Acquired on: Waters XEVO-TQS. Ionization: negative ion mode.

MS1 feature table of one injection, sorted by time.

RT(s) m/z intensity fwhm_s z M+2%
697 132.838 7.3e5 24 - -
697 157.039 5.9e5 32 - -
697 254.734 5.2e5 24 - -
699 95.192 3.4e6 13 - -
699 172.596 2.5e6 18 - -
699 166.962 1.5e6 45 - -
699 232.775 1.5e6 16 - -
699 336.420 1.4e6 40 - -
699 196.860 1.2e6 69 - -
699 209.024 1.2e6 32 - -
699 232.839 1.1e6 18 - -
699 254.926 8.3e5 55 - -
699 305.372 6.8e5 18 - -
699 258.959 6.6e5 40 - -
699 155.310 6.2e5 34 - -
699 256.718 4.2e5 18 - -
702 116.512 1.4e6 40 - -
702 255.502 1.1e6 29 - -
702 255.118 9.0e5 21 - -
702 154.414 5.7e5 24 - -
702 97.113 4.6e5 16 - -
702 176.822 3.5e5 24 - -
705 94.872 2.8e6 16 - -
705 196.796 1.8e6 26 - -
705 174.965 1.2e6 40 - -
705 266.833 1.2e6 21 - -
705 167.282 1.1e6 29 - -
705 216.450 7.9e5 24 - -
705 122.915 7.1e5 18 - -
705 175.349 6.2e5 11 - -
707 172.660 3.8e6 18 - -
707 95.000 3.5e6 29 - -
707 95.128 2.9e6 18 - -
707 154.606 1.5e6 16 - -
707 244.619 7.9e5 29 - -
710 173.172 3.4e6 79 - -
710 166.642 1.7e6 26 - -
710 256.911 1.2e6 26 - -
710 150.060 5.5e5 24 - -
713 116.769 2.6e6 32 - -
713 216.835 2.5e6 11 - -
713 216.963 1.7e6 16 - -
713 194.684 1.7e6 42 - -
713 174.581 1.1e6 24 - -
713 175.221 1.0e6 11 - -
713 168.947 9.5e5 34 - -
713 166.514 9.1e5 32 - -
713 255.374 8.8e5 24 - -
713 286.935 7.7e5 32 - -
713 156.719 6.0e5 18 - -
715 140.777 2.3e6 24 - -
715 154.734 1.9e6 13 - -
715 154.926 1.4e6 47 - -
715 140.585 1.1e6 26 - -
715 255.182 1.1e6 32 - -
715 304.924 8.1e5 32 - -
715 196.028 4.6e5 21 - -
718 155.054 1.9e6 53 - -
718 336.804 1.8e6 26 - -
718 196.604 1.6e6 21 - -
718 174.837 1.6e6 40 - -
718 140.969 1.5e6 21 - -
718 258.575 7.2e5 26 - -
718 235.080 7.1e5 42 - -
718 210.817 6.6e5 29 - -
720 172.468 1.7e6 37 - -
720 157.103 9.3e5 40 - -
720 293.017 5.7e5 45 - -
720 286.999 5.0e5 24 - -
720 179.062 4.3e5 26 - -
723 232.647 1.8e6 8 - -
723 232.583 1.7e6 18 - -
723 196.924 1.4e6 13 - -
723 274.067 6.6e5 34 - -
723 371.244 4.5e5 24 - -
726 172.724 3.1e6 37 - -
726 155.246 1.5e6 21 - -
726 292.633 6.7e5 21 - -
726 96.665 5.6e5 24 - -
726 62.155 5.3e5 42 - -
726 190.778 5.2e5 26 - -
728 336.932 2.4e6 21 - -
728 175.093 1.5e6 32 - -
728 119.009 1.3e6 8 - -
728 156.847 1.0e6 18 - -
728 118.881 9.1e5 47 - -
728 157.039 8.0e5 61 - -
728 258.767 7.4e5 18 - -
728 58.442 6.4e5 18 - -
728 121.826 5.6e5 18 - -
728 386.992 4.2e5 24 - -
731 166.770 1.3e6 21 - -
731 220.932 1.1e6 16 - -
731 174.645 7.4e5 21 - -
731 199.101 5.4e5 16 - -
731 97.305 4.6e5 16 - -
731 234.056 3.6e5 24 - -
734 172.916 4.1e6 18 - -
734 141.097 2.4e6 40 - -
734 258.959 1.5e6 21 - -
